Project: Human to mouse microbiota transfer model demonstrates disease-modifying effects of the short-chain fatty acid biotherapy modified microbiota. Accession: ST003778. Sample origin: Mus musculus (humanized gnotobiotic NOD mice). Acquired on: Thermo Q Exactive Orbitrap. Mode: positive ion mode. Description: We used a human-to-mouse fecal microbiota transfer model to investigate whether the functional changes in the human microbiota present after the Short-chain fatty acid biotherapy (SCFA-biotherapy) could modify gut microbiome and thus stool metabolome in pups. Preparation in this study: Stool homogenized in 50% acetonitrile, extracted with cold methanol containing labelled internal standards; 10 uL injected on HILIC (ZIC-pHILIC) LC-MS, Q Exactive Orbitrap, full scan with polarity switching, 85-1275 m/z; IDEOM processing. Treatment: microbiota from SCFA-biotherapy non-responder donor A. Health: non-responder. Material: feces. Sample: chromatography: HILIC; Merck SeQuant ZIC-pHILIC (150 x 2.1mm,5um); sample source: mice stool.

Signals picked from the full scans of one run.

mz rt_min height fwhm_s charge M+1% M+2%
481.3502 4.12 1.3e6 52 - - -
118.0653 4.12 9.5e5 91 - - -
555.3547 4.12 9.0e5 28 - - -
348.2751 4.14 3.2e6 17 - - -
652.3644 4.14 2.9e6 36 - - -
600.3206 4.14 1.3e6 18 - - -
430.2796 4.14 1.1e6 8 - - -
724.9527 4.14 1.0e6 6 - - -
289.2144 4.14 8.9e5 7 - - -
399.3275 4.15 1.1e6 78 - - -
395.2983 4.15 1.1e6 42 - - -
518.3215 4.15 1.1e6 6 - - -
492.3004 4.15 8.8e5 6 - - -
422.3096 4.17 4.5e6 17 - - -
441.2025 4.17 1.7e6 43 - - -
548.3481 4.17 9.9e5 5 - - -
466.3299 4.18 2.9e6 61 - - -
355.2484 4.18 1.6e6 43 - - -
573.2960 4.18 1.3e6 39 - - -
507.3683 4.18 1.3e6 58 - - -
563.3345 4.18 1.3e6 14 - - -
521.3393 4.20 3.7e6 50 - - -
341.2686 4.20 1.4e6 54 - - -
696.5388 4.20 1.1e6 27 - - -
386.2548 4.21 9.6e5 10 - - -
551.3084 4.23 9.3e5 10 - - -
279.1716 4.24 3.8e6 15 - - -
568.3415 4.24 3.3e6 54 - - -
476.3070 4.24 3.0e6 14 - - -
226.1805 4.24 1.9e6 11 - - -
321.2429 4.24 1.8e6 74 - - -
376.2235 4.24 1.6e6 19 - - -
359.2228 4.24 1.1e6 57 - - -
349.1789 4.24 1.0e6 19 - - -
503.6550 4.24 9.8e5 14 - - -
395.2438 4.24 9.5e5 10 - - -
221.1541 4.24 9.4e5 43 - - -
328.3211 4.24 9.2e5 8 - - -
653.3661 4.24 9.2e5 14 - - -
498.2877 4.26 2.6e6 29 - - -
432.2806 4.26 2.5e6 15 1 36 -
452.2773 4.26 2.1e6 26 - - -
362.1631 4.26 1.4e6 32 - - -
323.2585 4.26 1.3e6 50 - - -
351.2168 4.26 1.0e6 23 - - -
149.1175 4.26 9.4e5 9 - - -
785.5884 4.26 8.7e5 17 - - -
346.2588 4.27 2.7e6 19 1 30 -
519.3307 4.27 1.7e6 17 - - -
567.3191 4.27 1.3e6 33 - - -
511.3623 4.27 1.1e6 42 - - -
330.2392 4.27 1.0e6 11 - - -
471.3140 4.27 9.1e5 20 - - -
237.1491 4.27 8.9e5 15 - - -
244.1911 4.29 2.5e6 16 - - -
423.3625 4.29 2.3e6 69 - - -
526.3776 4.29 2.2e6 53 - - -
123.1171 4.29 1.1e6 24 - - -
413.3430 4.29 9.3e5 18 - - -
257.2674 4.30 1.2e6 35 - - -
489.3579 4.30 1.2e6 61 - - -
340.2592 4.32 1.6e6 19 - - -
223.0970 4.32 1.2e6 36 - - -
590.3074 4.32 1.1e6 28 - - -
423.3271 4.32 1.0e6 13 - - -
598.3342 4.32 9.7e5 7 - - -
280.1749 4.32 8.7e5 6 - - -
516.2999 4.33 2.9e6 27 - - -
379.2474 4.33 1.4e6 40 - - -
172.1336 4.33 1.3e6 28 - - -
309.1601 4.33 9.9e5 33 - - -
494.3237 4.35 1.9e6 41 - - -
433.3318 4.35 1.2e6 20 - - -
489.2738 4.35 1.1e6 52 - - -
582.3093 4.35 1.1e6 53 - - -
325.2744 4.35 8.9e5 43 - - -
442.3771 4.36 3.1e6 60 - - -
335.1630 4.36 2.1e6 28 - - -
680.5201 4.36 1.8e6 61 - - -
412.2704 4.36 1.3e6 54 - - -
541.2656 4.36 9.7e5 11 - - -
792.5910 4.36 9.4e5 10 - - -
614.3863 4.39 1.1e6 14 - - -
402.2028 4.39 8.8e5 14 - - -
487.3426 4.41 1.9e6 58 - - -
388.2538 4.42 1.7e6 13 1 42 -
483.3290 4.42 1.6e6 58 - - -
268.2276 4.42 1.6e6 60 - - -
469.3341 4.42 1.1e6 14 - - -
575.3086 4.44 1.3e6 41 - - -
465.3188 4.44 1.1e6 58 - - -
180.1025 4.44 1.1e6 39 - - -
698.3219 4.44 9.6e5 24 - - -
370.2341 4.44 9.4e5 11 - - -
271.2275 4.44 9.0e5 19 - - -
305.1875 4.44 8.9e5 7 - - -
483.3638 4.44 8.8e5 10 - - -
437.3025 4.45 1.4e6 29 - - -
357.2639 4.45 1.1e6 52 - - -
444.2955 4.47 2.6e6 19 - - -
